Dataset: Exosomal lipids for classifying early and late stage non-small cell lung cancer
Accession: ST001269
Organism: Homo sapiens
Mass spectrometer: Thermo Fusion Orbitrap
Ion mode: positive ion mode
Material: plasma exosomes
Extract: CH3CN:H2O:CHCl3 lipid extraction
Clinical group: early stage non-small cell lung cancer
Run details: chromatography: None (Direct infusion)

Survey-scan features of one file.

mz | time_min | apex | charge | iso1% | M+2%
538.539 | 0.97 | 1.4e5 | - | - | -
1296.159 | 0.97 | 1.2e5 | - | - | -
874.786 | 1.06 | 2.1e6 | - | - | -
578.514 | 1.06 | 1.2e6 | - | - | -
583.470 | 1.06 | 7.2e5 | - | - | -
651.434 | 1.23 | 1.5e5 | - | - | -
785.588 | 1.32 | 3.1e6 | - | - | -
1325.266 | 1.41 | 1.8e5 | - | - | -
771.609 | 1.41 | 1.7e5 | - | - | -
701.410 | 1.41 | 1.4e5 | - | - | -
782.558 | 1.50 | 1.3e5 | - | - | -
512.504 | 1.77 | 1.4e5 | - | - | -
848.539 | 1.86 | 1.7e5 | - | - | -
903.741 | 1.86 | 1.6e5 | - | - | -
904.832 | 2.04 | 1.6e5 | - | - | -
854.729 | 2.04 | 1.4e5 | - | - | -
518.322 | 2.40 | 3.1e5 | - | - | -
850.786 | 2.49 | 5.4e5 | - | - | -
862.684 | 2.49 | 2.5e5 | - | - | -
414.358 | 2.49 | 2.1e5 | - | - | -
813.620 | 2.58 | 1.3e6 | - | - | -
815.700 | 2.58 | 3.0e5 | - | - | -
355.220 | 2.58 | 2.3e5 | - | - | -
874.786 | 2.67 | 2.3e6 | - | - | -
300.326 | 2.67 | 7.8e5 | - | - | -
1205.562 | 2.67 | 3.2e5 | - | - | -
478.313 | 2.67 | 2.7e5 | - | - | -
569.461 | 2.67 | 2.1e5 | - | - | -
228.269 | 2.76 | 1.7e6 | - | - | -
848.770 | 2.76 | 1.1e6 | - | - | -
299.306 | 2.76 | 9.9e5 | - | - | -
694.496 | 2.76 | 6.6e5 | 1 | 50 | -
284.258 | 2.76 | 6.5e5 | - | - | -
260.258 | 2.76 | 5.1e5 | - | - | -
848.822 | 2.76 | 3.7e5 | 1 | 64 | -
734.453 | 2.76 | 3.4e5 | - | - | -
246.270 | 2.76 | 3.2e5 | - | - | -
620.349 | 2.76 | 2.8e5 | - | - | -
195.102 | 2.85 | 7.1e6 | 1 | 10 | -
304.285 | 2.85 | 2.1e6 | 1 | 18 | -
200.237 | 2.85 | 1.3e6 | - | - | -
249.185 | 2.85 | 1.1e6 | - | - | -
902.817 | 2.85 | 6.3e5 | - | - | -
653.415 | 2.85 | 5.7e5 | - | - | -
606.370 | 2.85 | 4.8e5 | - | - | -
690.427 | 2.85 | 4.6e5 | - | - | -
740.464 | 2.85 | 4.1e5 | - | - | -
602.338 | 2.85 | 3.6e5 | - | - | -
700.484 | 2.85 | 3.5e5 | - | - | -
470.296 | 2.85 | 3.5e5 | - | - | -
470.260 | 2.85 | 3.1e5 | - | - | -
312.290 | 2.85 | 2.9e5 | - | - | -
237.185 | 2.85 | 2.9e5 | - | - | -
331.224 | 2.85 | 2.6e5 | - | - | -
548.291 | 2.85 | 2.4e5 | - | - | -
788.537 | 2.85 | 2.4e5 | - | - | -
173.449 | 2.94 | 4.7e5 | - | - | -
202.078 | 3.21 | 8.0e5 | 1 | 18 | -
1205.041 | 3.21 | 5.4e2 | - | - | -
192.093 | 3.31 | 1.5e3 | - | - | -
190.073 | 3.31 | 9.8e2 | - | - | -
1205.056 | 3.31 | 8.9e2 | - | - | -
202.084 | 3.31 | 7.7e2 | - | - | -
203.078 | 3.31 | 4.0e2 | - | - | -
191.085 | 3.31 | 2.8e2 | - | - | -
202.078 | 3.41 | 7.8e5 | 1 | 19 | -
203.085 | 3.41 | 7.4e4 | 1 | 20 | -
216.076 | 3.41 | 3.9e2 | - | - | -
190.078 | 3.41 | 3.7e2 | - | - | -
342.716 | 3.41 | 2.8e2 | - | - | -
1204.862 | 3.51 | 1.1e3 | - | - | -
218.073 | 3.51 | 7.4e2 | - | - | -
201.065 | 3.51 | 5.8e2 | - | - | -
1204.970 | 3.51 | 4.9e2 | - | - | -
199.054 | 3.51 | 2.8e2 | - | - | -
217.084 | 3.51 | 2.3e2 | - | - | -
201.070 | 3.61 | 3.1e3 | - | - | -
190.065 | 3.61 | 1.2e3 | - | - | -
202.047 | 3.61 | 1.1e3 | - | - | -
202.108 | 3.61 | 4.5e2 | - | - | -
200.061 | 3.61 | 3.7e2 | - | - | -
187.053 | 3.61 | 2.2e2 | - | - | -
203.085 | 3.70 | 7.7e4 | - | - | -
205.097 | 3.70 | 2.1e3 | - | - | -
202.081 | 3.70 | 1.2e3 | - | - | -
205.088 | 3.70 | 7.2e2 | - | - | -
1204.980 | 3.70 | 4.2e2 | - | - | -
557.598 | 3.70 | 3.3e2 | - | - | -
202.078 | 3.80 | 8.1e5 | 1 | 17 | -
215.073 | 3.80 | 2.5e3 | - | - | -
205.092 | 3.80 | 1.3e3 | - | - | -
1205.000 | 3.80 | 1.1e3 | - | - | -
1205.310 | 3.80 | 3.4e2 | - | - | -
191.086 | 3.80 | 3.0e2 | - | - | -
202.048 | 3.90 | 3.6e2 | - | - | -
229.076 | 3.90 | 3.3e2 | - | - | -
204.093 | 4.00 | 1.1e4 | - | - | -
201.971 | 4.00 | 6.3e2 | - | - | -
198.046 | 4.00 | 3.9e2 | - | - | -
165.070 | 4.00 | 3.1e2 | - | - | -
952.205 | 4.00 | 2.9e2 | - | - | -
201.077 | 4.00 | 2.5e2 | - | - | -
202.080 | 4.10 | 1.7e3 | - | - | -
205.101 | 4.10 | 1.4e3 | - | - | -
1205.111 | 4.10 | 1.2e3 | - | - | -
178.078 | 4.10 | 8.6e2 | - | - | -
202.109 | 4.10 | 7.7e2 | - | - | -
771.292 | 4.10 | 6.2e2 | - | - | -
342.794 | 4.10 | 5.8e2 | - | - | -
952.195 | 4.10 | 5.2e2 | - | - | -
771.280 | 4.10 | 3.4e2 | - | - | -
189.070 | 4.19 | 5.6e3 | - | - | -
202.079 | 4.19 | 5.0e3 | - | - | -
202.080 | 4.19 | 4.0e3 | - | - | -
201.070 | 4.19 | 2.6e3 | 1 | 12 | -
1205.132 | 4.19 | 1.6e3 | - | - | -
202.082 | 4.19 | 1.5e3 | - | - | -
342.790 | 4.19 | 3.7e2 | - | - | -
874.786 | 4.58 | 2.1e6 | - | - | -
353.136 | 4.58 | 1.5e6 | 1 | 18 | -
384.217 | 4.58 | 3.8e5 | - | - | -
580.494 | 4.58 | 3.5e5 | - | - | -
528.499 | 4.58 | 3.3e5 | - | - | -
371.146 | 4.58 | 3.3e5 | - | - | -
402.227 | 4.58 | 2.8e5 | - | - | -
679.482 | 4.58 | 2.7e5 | - | - | -
427.378 | 4.58 | 2.5e5 | - | - | -
505.425 | 4.58 | 2.5e5 | - | - | -
474.402 | 4.58 | 2.2e5 | - | - | -
591.430 | 4.58 | 2.2e5 | - | - | -
514.483 | 4.58 | 2.0e5 | - | - | -
683.283 | 4.58 | 2.0e5 | - | - | -
444.405 | 4.58 | 2.0e5 | - | - | -
547.403 | 4.58 | 2.0e5 | - | - | -
414.321 | 4.58 | 2.0e5 | - | - | -
665.272 | 4.58 | 1.9e5 | - | - | -
608.473 | 4.58 | 1.8e5 | - | - | -
652.500 | 4.58 | 1.5e5 | - | - | -
585.449 | 4.58 | 1.2e5 | - | - | -
548.504 | 4.67 | 4.7e6 | 1 | 41 | 7
902.817 | 4.67 | 4.9e5 | - | - | -
850.786 | 4.67 | 4.9e5 | - | - | -
553.459 | 4.67 | 4.4e5 | 1 | 44 | -
475.415 | 4.67 | 2.4e5 | - | - | -
533.457 | 4.67 | 2.2e5 | - | - | -
635.456 | 4.67 | 2.2e5 | - | - | -
607.549 | 4.67 | 1.8e5 | - | - | -
491.410 | 4.67 | 1.5e5 | - | - | -
252.159 | 4.67 | 1.5e5 | - | - | -
1054.297 | 4.67 | 1.5e5 | - | - | -
815.698 | 4.76 | 2.8e5 | - | - | -
217.084 | 4.76 | 2.2e5 | - | - | -
647.459 | 4.76 | 1.9e5 | - | - | -
163.112 | 4.76 | 1.9e5 | - | - | -
1128.315 | 4.76 | 1.5e5 | - | - | -
538.431 | 4.76 | 1.4e5 | - | - | -
874.786 | 4.85 | 2.1e6 | - | - | -
275.162 | 4.85 | 2.3e5 | - | - | -
1057.926 | 4.85 | 2.1e5 | - | - | -
1205.184 | 4.85 | 2.0e5 | - | - | -
657.593 | 4.85 | 1.7e5 | - | - | -
638.403 | 4.85 | 1.3e5 | - | - | -
823.758 | 4.94 | 1.5e5 | - | - | -
669.558 | 5.03 | 1.8e5 | - | - | -
282.191 | 5.03 | 1.6e5 | - | - | -
1194.818 | 5.03 | 1.5e5 | - | - | -
839.635 | 5.12 | 1.8e5 | - | - | -
745.643 | 5.12 | 1.4e5 | - | - | -
433.331 | 5.12 | 1.3e5 | - | - | -
902.817 | 5.20 | 5.4e5 | - | - | -
706.538 | 5.20 | 1.3e5 | - | - | -
848.539 | 5.29 | 1.8e5 | - | - | -
551.381 | 5.29 | 1.7e5 | - | - | -
431.247 | 5.29 | 1.6e5 | - | - | -
441.413 | 5.29 | 1.5e5 | - | - | -
467.244 | 5.29 | 1.3e5 | - | - | -
723.661 | 5.38 | 1.8e5 | - | - | -
933.729 | 5.38 | 1.6e5 | - | - | -
757.622 | 5.38 | 1.6e5 | - | - | -
813.620 | 5.47 | 1.2e6 | 1 | 18 | -
902.817 | 5.47 | 5.6e5 | - | - | -
498.804 | 5.47 | 2.0e5 | - | - | -
1292.206 | 5.47 | 1.8e5 | - | - | -
645.558 | 5.47 | 1.7e5 | - | - | -
815.699 | 5.56 | 3.2e5 | - | - | -
903.741 | 5.56 | 1.8e5 | - | - | -
1317.217 | 5.56 | 1.7e5 | - | - | -
697.658 | 5.56 | 1.6e5 | - | - | -
766.581 | 5.56 | 1.4e5 | - | - | -
767.534 | 5.56 | 1.4e5 | - | - | -
272.286 | 5.56 | 1.3e5 | - | - | -
693.637 | 5.56 | 1.3e5 | - | - | -
593.598 | 5.65 | 2.2e5 | - | - | -
739.650 | 5.65 | 1.8e5 | - | - | -
651.434 | 5.65 | 1.7e5 | - | - | -
736.543 | 5.65 | 1.7e5 | - | - | -
762.601 | 5.65 | 1.6e5 | - | - | -
688.551 | 5.65 | 1.6e5 | - | - | -
654.515 | 5.65 | 1.5e5 | - | - | -
821.742 | 5.65 | 1.4e5 | - | - | -
